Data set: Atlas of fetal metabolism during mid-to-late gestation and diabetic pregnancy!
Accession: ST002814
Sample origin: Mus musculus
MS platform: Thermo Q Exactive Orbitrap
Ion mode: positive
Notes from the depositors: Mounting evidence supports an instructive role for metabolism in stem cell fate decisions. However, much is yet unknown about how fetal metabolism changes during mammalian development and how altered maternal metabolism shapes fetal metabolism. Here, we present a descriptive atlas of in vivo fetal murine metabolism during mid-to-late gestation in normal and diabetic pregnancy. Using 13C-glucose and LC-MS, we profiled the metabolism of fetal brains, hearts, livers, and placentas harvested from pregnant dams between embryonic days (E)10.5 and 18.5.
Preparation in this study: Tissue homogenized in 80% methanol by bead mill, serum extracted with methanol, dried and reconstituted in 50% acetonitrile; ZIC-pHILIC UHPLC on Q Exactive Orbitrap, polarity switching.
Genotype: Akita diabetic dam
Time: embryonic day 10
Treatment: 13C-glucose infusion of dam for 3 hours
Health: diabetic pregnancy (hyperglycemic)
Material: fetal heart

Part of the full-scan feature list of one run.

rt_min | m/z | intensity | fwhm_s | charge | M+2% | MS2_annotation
6.44 | 220.0817 | 3.7e5 | 35 | - | - |
6.50 | 175.1079 | 1.7e6 | 26 | 1 | - |
6.50 | 260.0742 | 4.5e5 | 23 | 1 | - |
6.55 | 104.0711 | 2.1e6 | 32 | 1 | - |
6.55 | 284.1341 | 5.5e5 | 35 | 1 | - | C10H22NO8+
6.55 | 364.1173 | 2.9e5 | 23 | 1 | - |
6.66 | 118.0867 | 1.8e6 | 42 | - | - |
6.71 | 205.0686 | 1.6e6 | 16 | 1 | 4 |
6.71 | 203.0529 | 3.7e5 | 29 | - | - |
6.77 | 168.0770 | 1.6e6 | 16 | 1 | - |
6.77 | 180.0869 | 1.5e6 | 32 | - | - | C6H14NO5+
6.82 | 183.0866 | 3.0e6 | 22 | 1 | 3 | C6H14O6 [M+H]+
6.82 | 158.1542 | 2.2e6 | 23 | 1 | - |
6.82 | 199.0369 | 9.2e5 | 23 | - | - |
6.82 | 200.1131 | 8.7e5 | 19 | 1 | 3 |
6.82 | 247.0579 | 8.6e5 | 26 | 1 | - |
6.82 | 408.1438 | 3.2e5 | 19 | 1 | - |
6.82 | 304.0866 | 2.9e5 | 16 | - | - |
6.87 | 165.0760 | 2.9e5 | 22 | 1 | 17 |
6.92 | 713.0673 | 2.0e6 | 16 | 1 | 79 |
6.92 | 711.0702 | 1.6e6 | 16 | 1 | - |
6.92 | 717.0613 | 8.9e5 | 16 | 1 | 45 |
6.92 | 709.0732 | 7.9e5 | 16 | 1 | - |
6.92 | 159.0515 | 4.7e5 | 19 | - | - |
6.98 | 228.1079 | 7.8e5 | 25 | 1 | - |
6.98 | 210.0975 | 4.6e5 | 19 | 1 | - |
6.98 | 258.1197 | 4.0e5 | 32 | 1 | - |
6.98 | 120.0806 | 3.3e5 | 10 | - | - |
7.03 | 120.0659 | 2.9e7 | 13 | 1 | 1 | C4H10NO3+
7.03 | 212.0952 | 2.6e7 | 45 | 1 | 6 | C7H18NO4S+
7.03 | 198.0974 | 1.1e7 | 13 | 1 | 7 |
7.03 | 102.0555 | 1.8e6 | 13 | 1 | - |
7.03 | 142.0476 | 1.5e6 | 13 | - | - |
7.03 | 204.1176 | 1.3e6 | 13 | 1 | - |
7.03 | 74.0608 | 5.9e5 | 16 | - | - |
7.03 | 302.0709 | 5.6e5 | 16 | 1 | - |
7.03 | 201.1075 | 5.4e5 | 13 | - | - |
7.03 | 290.1346 | 5.4e5 | 19 | 1 | - |
7.03 | 164.0295 | 3.5e5 | 13 | - | - |
7.03 | 179.0552 | 3.3e5 | 13 | - | - |
7.09 | 203.0528 | 3.0e6 | 19 | 1 | 7 |
7.09 | 362.0836 | 1.0e6 | 19 | 1 | - |
7.09 | 106.0867 | 7.5e5 | 19 | 1 | - |
7.09 | 122.0815 | 5.2e5 | 16 | - | - |
7.09 | 263.0737 | 4.5e5 | 16 | 1 | - |
7.09 | 219.0267 | 4.1e5 | 16 | 1 | 7 |
7.09 | 219.0476 | 3.5e5 | 13 | - | - |
7.09 | 194.0848 | 3.4e5 | 401 | - | - |
7.09 | 233.0633 | 3.2e5 | 13 | 1 | - |
7.09 | 209.0730 | 3.1e5 | 19 | - | - |
7.09 | 440.0611 | 3.1e5 | 13 | - | - |
7.09 | 300.1290 | 3.0e5 | 16 | - | - |
7.13 | 336.0873 | 9.4e5 | 19 | 1 | - |
7.13 | 282.2791 | 8.9e5 | 13 | 1 | - |
7.13 | 234.0771 | 8.8e5 | 19 | 1 | 6 |
7.13 | 280.2636 | 5.9e5 | 13 | 1 | - |
7.13 | 258.0663 | 3.9e5 | 16 | - | - |
7.19 | 258.1101 | 5.8e7 | 22 | 1 | 1 | C8H21NO6P+
7.19 | 90.0556 | 4.9e6 | 9 | - | - |
7.19 | 280.0921 | 1.5e6 | 13 | 1 | - |
7.24 | 132.0663 | 5.4e6 | 19 | 1 | 1 |
7.24 | 258.1245 | 3.5e5 | 19 | - | - |
7.30 | 147.0917 | 8.3e5 | 13 | - | - |
7.30 | 132.1177 | 6.6e5 | 13 | - | - |
7.30 | 132.0368 | 5.3e5 | 25 | 1 | - |
7.30 | 132.0714 | 5.0e5 | 13 | - | - |
7.30 | 148.0040 | 4.9e5 | 47 | - | - |
7.30 | 132.0810 | 3.9e5 | 22 | - | - |
7.34 | 132.0769 | 8.0e7 | 22 | 1 | - | Creatine, C4H9N3O2 [M+H]+
7.34 | 90.0556 | 1.7e7 | 22 | 1 | 3 |
7.34 | 93.0656 | 1.7e6 | 16 | - | - |
7.40 | 215.0697 | 2.0e6 | 22 | 1 | 4 |
7.40 | 133.0740 | 8.8e5 | 19 | 1 | - |
7.40 | 230.0959 | 7.7e5 | 25 | - | - | Ergothioneine, C9H15N3O2S [M+H]+
7.40 | 132.0717 | 6.1e5 | 22 | - | - |
7.40 | 132.0726 | 5.2e5 | 25 | - | - |
7.40 | 132.0601 | 4.6e5 | 15 | - | - |
7.40 | 132.1162 | 4.6e5 | 19 | - | - |
7.40 | 465.0992 | 4.3e5 | 15 | 1 | 10 |
7.40 | 132.0357 | 4.3e5 | 19 | 1 | - |
7.40 | 590.1137 | 3.0e5 | 15 | 1 | 16 |
7.45 | 147.0913 | 9.6e5 | 16 | 1 | - |
7.45 | 132.0926 | 3.9e5 | 19 | - | - |
7.45 | 147.0285 | 3.2e5 | 19 | 1 | - |
7.45 | 79.0219 | 3.0e5 | 70 | - | - |
7.50 | 126.0223 | 2.7e7 | 25 | 1 | 4 |
7.50 | 251.0367 | 3.3e6 | 22 | 1 | 8 | C4H15N2O6S2+
7.50 | 143.0487 | 2.7e6 | 25 | 1 | 5 |
7.50 | 110.0717 | 4.4e5 | 34 | 1 | - |
7.50 | 376.0512 | 3.8e5 | 22 | - | - |
7.55 | 235.0418 | 1.3e6 | 25 | 1 | 7 |
7.55 | 93.0656 | 1.0e6 | 16 | - | - |
7.55 | 147.0713 | 4.3e5 | 28 | - | - |
7.55 | 610.0859 | 3.3e5 | 25 | 1 | 21 |
7.61 | 110.0275 | 9.2e6 | 25 | 1 | 5 |
7.61 | 108.0119 | 9.6e5 | 25 | - | - |
7.61 | 485.0712 | 3.9e5 | 25 | 1 | 19 |
7.66 | 147.0765 | 7.2e7 | 28 | 1 | 4 | Glutamine, C5H10N2O3 [M+H]+
7.66 | 130.0501 | 8.3e6 | 28 | 1 | 5 | C5H8NO3+
7.66 | 348.0703 | 3.5e6 | 22 | 1 | 3 |
7.66 | 664.1167 | 2.1e6 | 22 | 1 | 8 |
7.66 | 332.5618 | 7.2e5 | 22 | 2 | - |
7.66 | 146.0926 | 6.7e5 | 22 | - | - |
7.66 | 148.0737 | 5.8e5 | 25 | 1 | - |
7.76 | 133.0609 | 3.5e6 | 22 | 1 | - |
7.76 | 147.0953 | 4.6e5 | 25 | 1 | - |
7.76 | 79.0219 | 3.0e5 | 13 | - | - |
7.82 | 446.1869 | 3.1e6 | 19 | 1 | 4 |
7.82 | 110.0717 | 4.5e5 | 19 | - | - |
7.87 | 156.0769 | 1.1e7 | 53 | 1 | - | histidine, C6H9N3O2 [M+H]+
7.92 | 104.0711 | 1.5e6 | 22 | 1 | - |
7.92 | 308.0911 | 8.6e5 | 22 | 1 | 4 |
7.92 | 106.0503 | 7.7e5 | 9 | 1 | - |
8.03 | 106.0504 | 1.1e6 | 15 | 1 | - |
8.03 | 216.0633 | 7.4e5 | 22 | 1 | - |
8.08 | 76.0401 | 7.9e5 | 22 | 1 | - |
8.08 | 399.1296 | 3.5e5 | 15 | - | - |
8.12 | 184.0735 | 2.0e8 | 25 | 1 | 1 | C5H15NO4P+
8.12 | 148.0606 | 3.1e7 | 28 | 1 | 10 | glutamic acid, C5H9NO4 [M+H]+
8.12 | 367.1396 | 2.2e7 | 15 | 1 | 2 | C10H29N2O8P2+
8.12 | 395.1614 | 1.9e6 | 22 | 1 | 5 |
8.12 | 118.0867 | 6.5e5 | 34 | - | - |
8.12 | 185.0710 | 6.3e5 | 25 | - | - |
8.12 | 222.0293 | 3.4e5 | 28 | - | - |
8.12 | 168.0440 | 3.2e5 | 22 | - | - |
8.17 | 184.0477 | 1.6e6 | 15 | 1 | - |
8.17 | 184.0668 | 1.5e6 | 15 | - | - |
8.17 | 184.0650 | 1.5e6 | 25 | - | - |
8.17 | 427.1064 | 1.2e6 | 18 | 1 | - |
8.17 | 184.1022 | 1.2e6 | 25 | 1 | - |
8.17 | 184.0821 | 1.1e6 | 25 | - | - |
8.17 | 184.1410 | 7.6e5 | 18 | 1 | - |
8.17 | 389.1217 | 5.2e5 | 18 | - | - |
8.17 | 353.1085 | 4.9e5 | 22 | 1 | 13 |
8.17 | 184.0395 | 4.7e5 | 18 | - | - |
8.17 | 184.0570 | 4.4e5 | 15 | - | - |
8.17 | 184.0846 | 3.9e5 | 25 | - | - |
8.17 | 184.0870 | 3.4e5 | 25 | - | - |
8.23 | 399.1447 | 2.4e6 | 31 | 1 | 4 | S-adenosyl-L-methionine, C15H22N6O5S [M+H]+
8.23 | 206.0555 | 1.3e6 | 28 | 1 | - |
8.23 | 184.0804 | 7.0e5 | 28 | - | - |
8.23 | 184.0056 | 6.3e5 | 12 | 1 | - |
8.28 | 134.0450 | 3.5e6 | 9 | - | - |
8.28 | 262.0508 | 2.7e6 | 37 | - | - |
8.28 | 176.1033 | 1.8e6 | 25 | 1 | - |
8.33 | 176.0557 | 1.3e6 | 19 | 1 | - |
8.33 | 135.0483 | 7.6e5 | 13 | 1 | 10 |
8.33 | 79.0219 | 3.2e5 | 34 | - | - |
8.38 | 162.0763 | 5.2e6 | 19 | 1 | 1 |
8.38 | 150.0674 | 9.8e5 | 9 | - | - |
8.38 | 144.0657 | 3.3e5 | 19 | - | - |
8.43 | 134.0450 | 6.9e6 | 16 | 1 | 7 |
8.49 | 365.1056 | 6.0e5 | 19 | 1 | - |
8.54 | 245.1134 | 7.3e5 | 22 | 1 | 4 |
8.59 | 276.1192 | 9.4e5 | 19 | 1 | 4 | C10H18N3O6+
8.59 | 118.0867 | 5.5e5 | 201 | - | - | C5H12NO2+
8.70 | 212.0437 | 7.8e6 | 19 | 1 | 1 |
8.70 | 608.0893 | 1.1e6 | 19 | 1 | 14 |
8.70 | 423.0792 | 8.3e5 | 13 | 1 | - |
8.70 | 423.1311 | 4.5e5 | 16 | 1 | - |
8.70 | 625.1159 | 3.7e5 | 19 | 1 | 14 |
8.70 | 234.0253 | 3.4e5 | 22 | 1 | - |
8.75 | 231.0978 | 5.6e5 | 16 | 1 | - |
8.86 | 353.0623 | 4.0e5 | 13 | - | - |
8.92 | 234.0772 | 3.1e5 | 48 | - | - |
8.97 | 142.0266 | 5.8e6 | 23 | 1 | 1 |
8.97 | 283.0456 | 1.3e6 | 17 | 1 | 2 | C4H17N2O8P2+
8.97 | 164.0085 | 4.8e5 | 23 | - | - |
8.97 | 400.1453 | 4.7e5 | 23 | 1 | 4 |
8.97 | 424.0648 | 4.5e5 | 13 | - | - |
8.97 | 353.1143 | 3.6e5 | 17 | 1 | - |
8.97 | 305.0275 | 3.0e5 | 13 | - | - |
9.08 | 104.1075 | 2.4e6 | 10 | - | - |
9.19 | 196.9613 | 3.1e5 | 17 | - | - |
9.25 | 104.1075 | 6.5e6 | 14 | 1 | - |
9.25 | 416.8606 | 3.8e5 | 20 | 1 | - |
9.25 | 105.1108 | 3.5e5 | 23 | 1 | - |
9.36 | 447.0678 | 3.1e5 | 20 | 1 | - |
9.64 | 584.0892 | 4.3e5 | 20 | 1 | 19 |
9.76 | 508.0035 | 3.2e5 | 24 | 1 | 4 |
9.92 | 278.0637 | 4.8e5 | 17 | 1 | 9 |
9.92 | 283.0191 | 2.9e5 | 20 | 1 | 10 |
9.98 | 203.1506 | 1.7e6 | 21 | 1 | - |
10.39 | 613.1599 | 4.9e6 | 17 | 1 | 10 |
10.39 | 307.0835 | 8.9e5 | 17 | 2 | - |
10.39 | 171.1130 | 8.0e5 | 55 | - | - | C8H15N2O2+
10.39 | 635.1422 | 7.0e5 | 13 | 1 | 9 |
10.39 | 309.1658 | 5.2e5 | 17 | 1 | 2 | C12H25N2O7+
10.56 | 711.1272 | 2.9e5 | 16 | 1 | 17 |
10.61 | 189.1601 | 4.2e5 | 23 | 1 | - | C9H21N2O2+
10.72 | 369.2498 | 3.6e5 | 27 | 1 | 2 | C18H33N4O4+
10.83 | 357.2497 | 3.4e5 | 27 | 1 | 2 |
11.00 | 133.0974 | 2.8e6 | 21 | 1 | 1 |
11.00 | 116.0711 | 6.9e5 | 18 | 1 | - | C5H10NO2+
11.30 | 171.1130 | 4.2e5 | 32 | - | - | C8H15N2O2+
11.30 | 257.1531 | 3.5e5 | 36 | 1 | 4 |
11.36 | 161.1287 | 6.6e5 | 21 | 1 | - | N-Methyllysine, C7H16N2O2 [M+H]+
12.02 | 118.0867 | 4.6e5 | 14 | - | - |
12.07 | 147.1129 | 1.6e7 | 24 | 1 | - |
12.07 | 169.0950 | 8.0e5 | 24 | - | - |
12.07 | 130.0866 | 7.9e5 | 24 | 1 | - | C6H12NO2+
12.07 | 358.2007 | 6.5e5 | 20 | 1 | 4 |
12.07 | 171.1130 | 4.3e5 | 659 | - | - | C8H15N2O2+
12.18 | 148.1163 | 9.7e5 | 31 | 1 | - |
12.46 | 118.0867 | 4.5e5 | 27 | - | - | C5H12NO2+
12.58 | 175.1191 | 1.3e7 | 20 | 1 | - | Arginine, C6H14N4O2 [M+H]+
12.92 | 189.1348 | 7.5e5 | 25 | 1 | - | Homoarginine, C7H16N4O2 [M+H]+
15.72 | 79.0220 | 3.7e5 | 440 | - | - |
15.78 | 128.9687 | 4.4e5 | 13 | - | - |
15.78 | 234.0772 | 4.2e5 | 132 | 1 | 7 |
15.88 | 446.8465 | 1.1e6 | 22 | 1 | - |
15.88 | 128.9371 | 7.0e5 | 22 | - | - |
15.88 | 358.8935 | 5.4e5 | 22 | - | - |
15.88 | 128.9587 | 4.8e5 | 22 | - | - |
15.88 | 128.9577 | 4.3e5 | 22 | - | - |
15.88 | 674.8391 | 3.4e5 | 19 | 1 | - |
15.88 | 968.7777 | 3.3e5 | 22 | 1 | - |
15.88 | 822.7947 | 3.2e5 | 19 | 1 | - |
15.88 | 128.9484 | 3.1e5 | 16 | - | - |
15.88 | 552.8110 | 3.1e5 | 22 | - | - |
15.93 | 128.9537 | 6.0e7 | 26 | 1 | 1 |
15.93 | 168.9461 | 3.3e7 | 26 | 1 | 1 |
15.93 | 234.9180 | 1.8e7 | 22 | 1 | 1 |
15.93 | 296.9183 | 1.1e7 | 22 | 1 | 2 |
15.93 | 274.9104 | 1.1e7 | 22 | 1 | 1 |
15.93 | 318.9003 | 8.2e6 | 19 | 1 | 2 |
15.93 | 380.9006 | 5.8e6 | 19 | 1 | 2 |
15.93 | 274.9361 | 4.6e6 | 26 | 1 | 2 |
15.93 | 526.8837 | 4.1e6 | 19 | 1 | 5 |
15.93 | 358.9186 | 4.0e6 | 22 | 1 | 3 |
15.93 | 340.8821 | 3.9e6 | 22 | 1 | 2 |
15.93 | 212.9360 | 3.9e6 | 22 | 1 | 2 |
15.93 | 402.8827 | 3.0e6 | 22 | 1 | 2 |
15.93 | 252.9285 | 2.6e6 | 22 | 1 | 1 |
15.93 | 106.9720 | 2.5e6 | 26 | 1 | 1 |
15.93 | 464.8831 | 2.5e6 | 19 | 1 | 4 |
15.93 | 548.8656 | 2.2e6 | 19 | 1 | 4 |
15.93 | 486.8651 | 1.9e6 | 22 | 1 | 3 |
15.93 | 380.8749 | 1.7e6 | 22 | 1 | 2 |
15.93 | 632.8480 | 1.7e6 | 19 | 1 | 4 |
15.93 | 424.8647 | 1.6e6 | 19 | 1 | 2 |
15.93 | 610.8660 | 1.6e6 | 19 | 1 | 4 |
15.93 | 442.9012 | 1.4e6 | 19 | 1 | 4 |
15.93 | 716.8303 | 1.2e6 | 22 | 1 | 5 |
15.93 | 570.8476 | 1.1e6 | 19 | 1 | 4 |
15.93 | 694.8483 | 1.1e6 | 19 | 1 | 7 |
15.93 | 800.8128 | 9.0e5 | 22 | 1 | 4 |
15.93 | 654.8299 | 7.8e5 | 19 | 1 | 6 |
15.93 | 208.9387 | 6.5e5 | 22 | - | - |
15.93 | 508.8472 | 5.9e5 | 19 | 1 | - |
15.93 | 884.7952 | 5.5e5 | 22 | 1 | - |
15.93 | 778.8308 | 5.3e5 | 22 | 1 | 5 |
15.93 | 118.0867 | 4.9e5 | 611 | - | - | C5H12NO2+
15.93 | 592.8292 | 4.4e5 | 19 | 1 | - |
15.93 | 738.8121 | 4.3e5 | 22 | 1 | - |
15.93 | 676.8117 | 4.1e5 | 22 | - | - |
15.93 | 486.8397 | 3.6e5 | 22 | - | - |
15.93 | 530.8296 | 3.4e5 | 19 | - | - |
15.93 | 621.8570 | 3.0e5 | 19 | 1 | - |
15.98 | 128.9698 | 7.1e5 | 19 | - | - |
15.98 | 128.9931 | 4.7e5 | 16 | - | - |
15.98 | 128.9138 | 3.8e5 | 13 | - | - |
15.98 | 168.9709 | 3.3e5 | 22 | - | - |
16.09 | 334.8741 | 1.2e6 | 17 | - | - |
16.09 | 396.8746 | 8.1e5 | 20 | 1 | 7 |
16.09 | 542.8576 | 7.6e5 | 20 | 1 | 7 |
16.09 | 356.8560 | 6.0e5 | 20 | - | - |
16.09 | 480.8572 | 4.0e5 | 20 | - | - |
16.09 | 418.8567 | 3.9e5 | 20 | - | - |
16.09 | 564.8395 | 3.9e5 | 20 | - | - |
16.09 | 396.8487 | 3.1e5 | 20 | - | - |
16.09 | 648.8218 | 3.1e5 | 16 | - | - |
16.15 | 184.9202 | 5.6e6 | 23 | 1 | 7 |
16.15 | 250.8919 | 3.3e6 | 20 | 1 | 6 |
16.15 | 78.9564 | 1.7e6 | 13 | - | - |
16.15 | 312.8921 | 1.6e6 | 20 | 1 | 7 |
16.15 | 290.8843 | 1.5e6 | 20 | 1 | 6 |
16.15 | 228.9100 | 9.4e5 | 23 | 1 | 8 |
16.15 | 290.9102 | 5.6e5 | 23 | 1 | 12 |
16.15 | 374.8926 | 4.8e5 | 20 | 1 | - |
16.15 | 268.9024 | 4.2e5 | 23 | - | - |
16.20 | 144.9276 | 1.6e7 | 27 | 1 | 7 |
16.20 | 94.9302 | 6.3e5 | 13 | - | - |
16.20 | 306.8582 | 5.4e5 | 20 | - | - |
16.20 | 350.8480 | 4.0e5 | 20 | - | - |
16.20 | 558.8315 | 3.1e5 | 24 | - | - |
16.26 | 160.9015 | 5.1e6 | 24 | 1 | 15 |
16.26 | 200.8940 | 1.8e6 | 24 | 1 | 14 |
16.26 | 266.8657 | 1.2e6 | 20 | - | - |
16.26 | 328.8660 | 5.7e5 | 20 | 1 | 14 |
16.26 | 122.9458 | 4.9e5 | 27 | - | - |
16.26 | 282.8396 | 3.4e5 | 17 | - | - |
16.26 | 244.8838 | 3.0e5 | 20 | - | - |
16.31 | 78.9564 | 1.8e6 | 24 | - | - |
16.31 | 176.8755 | 6.3e5 | 20 | - | - |
16.31 | 250.0511 | 4.2e5 | 59 | 1 | 9 | C7H17KNO4S+
22.87 | 276.1959 | 1.1e6 | 20 | 1 | 2 | C17H26NO2+
22.87 | 290.2690 | 3.2e5 | 20 | 1 | - | C16H36NO3+
23.15 | 202.1803 | 4.6e5 | 41 | 1 | - |
